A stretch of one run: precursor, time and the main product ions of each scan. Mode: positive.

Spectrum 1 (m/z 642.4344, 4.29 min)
625.402, 1000; 625.423, 592; 642.431, 577; 491.322, 429; 119.086, 423; 467.351, 373; 414.266, 351; 467.373, 279;
491.346, 239; 369.254, 166; 473.339, 94; 339.301, 79; 69.075, 72

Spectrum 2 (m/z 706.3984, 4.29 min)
646.176, 1000; 184.073, 399; 88.113, 373; 646.127, 340; 611.432, 264; 421.212, 219; 706.407, 208; 617.430, 199;
547.492, 188; 300.206, 185; 617.186, 133; 616.198, 133; 480.238, 117; 688.505, 70; 646.315, 68; 617.169, 66;
602.331, 66; 88.119, 50

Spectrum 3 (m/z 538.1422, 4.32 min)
281.051, 1000; 223.063, 946; 207.032, 519; 538.144, 332; 521.114, 330; 299.062, 132; 297.080, 110; 503.105, 90;
265.020, 52; 225.044, 45; 191.000, 43; 503.127, 31; 142.024, 28; 415.022, 27; 415.046, 24; 283.047, 22;
341.026, 21

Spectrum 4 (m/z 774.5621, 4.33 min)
774.560, 1000; 756.554, 243; 184.073, 128; 615.492, 12; 633.505, 8; 563.534, 6

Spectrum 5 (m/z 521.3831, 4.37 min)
521.382, 1000; 59.061, 32; 281.054, 29; 223.067, 28; 373.320, 26; 479.317, 17; 184.072, 16; 417.272, 13;
183.106, 13; 503.337, 13; 361.276, 11; 294.992, 10; 193.141, 8; 314.272, 7

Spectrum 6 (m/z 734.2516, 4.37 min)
616.175, 1000; 638.157, 659; 674.225, 192; 594.168, 111; 734.247, 85; 521.137, 81; 656.163, 43

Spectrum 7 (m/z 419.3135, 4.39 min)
419.312, 1000; 149.025, 401; 402.344, 361; 275.166, 205; 127.149, 188; 85.099, 112; 71.089, 100; 293.173, 96;
384.349, 88; 95.090, 66; 137.106, 53; 197.079, 32; 57.076, 25; 107.084, 23; 59.070, 17; 211.094, 16

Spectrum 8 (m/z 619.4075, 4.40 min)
619.404, 1000; 563.229, 98; 507.175, 93; 560.178, 59; 601.474, 27; 223.055, 8; 269.196, 7; 559.152, 7

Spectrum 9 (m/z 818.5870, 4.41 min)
818.589, 1000; 800.580, 168; 184.073, 150; 759.455, 29; 635.464, 18; 760.591, 8; 659.455, 7; 641.520, 7;
341.306, 6; 124.994, 6

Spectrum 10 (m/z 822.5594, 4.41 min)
822.558, 1000; 804.552, 811; 184.073, 179; 787.510, 35; 763.484, 27; 639.491, 17

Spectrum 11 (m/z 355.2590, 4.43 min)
338.341, 1000; 321.315, 129; 355.261, 109; 303.303, 68; 135.120, 26; 149.130, 21

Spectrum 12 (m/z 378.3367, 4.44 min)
297.008, 1000; 361.326, 602; 279.086, 340; 378.331, 308; 257.965, 282; 212.094, 154; 284.974, 119; 360.119, 67;
283.001, 59; 214.946, 52; 88.112, 33

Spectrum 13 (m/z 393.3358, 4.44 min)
149.023, 1000; 150.026, 798; 393.334, 683; 151.029, 561; 137.097, 257; 167.031, 212; 168.036, 132; 93.071, 129;
71.088, 119; 280.163, 98; 281.165, 90; 169.036, 88; 333.280, 71; 95.090, 47; 72.085, 41; 109.100, 41;
375.368, 38; 91.058, 37

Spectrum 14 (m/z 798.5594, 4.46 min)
798.550, 1000; 780.545, 229; 184.072, 109; 391.283, 84; 639.497, 76; 657.500, 33; 339.290, 31; 762.496, 20;
739.485, 17; 345.242, 17; 149.021, 15; 279.163, 14; 781.506, 13; 764.512, 13; 638.479, 12; 640.399, 10;
615.508, 10; 739.513, 10

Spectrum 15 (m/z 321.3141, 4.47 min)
321.316, 1000; 303.310, 107; 123.116, 57; 238.161, 55; 303.296, 45; 262.985, 42; 69.068, 27; 83.087, 24;
95.087, 22; 67.056, 21; 79.056, 11; 135.120, 11; 303.334, 11

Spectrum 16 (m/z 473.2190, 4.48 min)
417.160, 1000; 473.222, 473; 147.020, 102; 361.096, 89; 229.002, 47; 305.035, 47; 165.030, 44; 147.117, 36;
210.991, 29

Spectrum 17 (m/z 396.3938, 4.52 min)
59.064, 1000; 396.393, 814; 337.311, 133; 338.343, 112; 88.114, 57; 379.305, 28

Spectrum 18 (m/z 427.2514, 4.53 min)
427.251, 1000; 178.999, 172; 247.065, 125; 164.984, 121; 261.077, 60; 88.114, 17; 259.247, 12; 329.145, 7;
192.988, 5

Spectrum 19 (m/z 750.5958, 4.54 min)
413.264, 1000; 301.142, 29; 184.071, 22; 360.325, 20

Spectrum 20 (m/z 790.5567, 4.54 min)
790.552, 1000; 772.547, 251; 184.074, 237; 756.552, 171; 452.385, 30; 649.515, 25; 702.475, 25; 453.382, 23;
754.541, 19; 451.368, 10; 754.520, 10; 755.551, 9; 773.558, 6; 782.578, 5

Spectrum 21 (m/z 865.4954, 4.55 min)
865.497, 1000; 505.223, 128; 481.230, 128; 184.072, 42; 383.260, 31; 337.278, 18; 805.547, 17; 338.284, 15;
507.233, 13; 806.513, 6; 778.490, 6

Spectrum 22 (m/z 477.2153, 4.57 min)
417.159, 1000; 335.177, 600; 361.097, 411; 279.115, 313; 271.205, 202; 223.051, 192; 305.034, 180; 215.143, 124;
477.216, 61; 243.175, 43; 213.163, 42; 159.081, 32; 193.041, 27; 147.117, 23; 57.073, 23; 205.041, 23;
297.126, 22

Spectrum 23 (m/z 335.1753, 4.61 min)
243.173, 1000; 279.113, 857; 271.215, 543; 149.023, 522; 271.201, 493; 223.048, 383; 175.032, 226; 225.072, 128

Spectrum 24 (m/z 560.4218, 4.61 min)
560.425, 1000; 88.113, 308; 525.412, 121; 383.317, 78; 287.186, 34; 500.104, 30

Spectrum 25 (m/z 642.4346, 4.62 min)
625.319, 1000; 569.261, 113; 513.199, 91; 512.193, 81; 642.440, 79; 625.410, 73; 505.355, 61; 568.254, 55;
624.319, 52; 385.293, 49; 511.186, 40; 487.338, 33; 457.136, 33; 456.135, 23; 239.242, 22

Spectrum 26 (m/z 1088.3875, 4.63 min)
616.176, 1000; 621.312, 559; 638.333, 273; 638.359, 90; 467.375, 84; 468.348, 54; 645.314, 49; 643.290, 49;
616.203, 48; 335.091, 47; 466.382, 42; 616.128, 32; 465.373, 28; 279.117, 22

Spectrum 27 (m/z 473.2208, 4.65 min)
417.159, 1000; 473.223, 343; 147.020, 108; 361.095, 90; 165.033, 48; 229.002, 40; 305.029, 37; 147.115, 36;
331.088, 33; 210.996, 31

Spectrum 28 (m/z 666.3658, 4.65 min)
621.311, 1000; 666.368, 839; 509.187, 125; 565.246, 89; 453.123, 33; 433.157, 30; 335.177, 20

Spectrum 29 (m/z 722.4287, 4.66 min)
621.311, 1000; 722.425, 833; 102.129, 190; 509.186, 87; 565.247, 55; 433.154, 23; 453.121, 21

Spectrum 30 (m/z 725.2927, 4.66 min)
643.293, 1000; 725.292, 381; 624.323, 156; 684.237, 144; 623.311, 74; 622.299, 64; 102.129, 33; 668.204, 23

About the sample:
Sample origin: Mus musculus
Run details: genotype: control (shLacz adenovirus); method: positive mode; treatment: 5% ethanol diet, 10 days; material: liver tissue (pooled)
Study: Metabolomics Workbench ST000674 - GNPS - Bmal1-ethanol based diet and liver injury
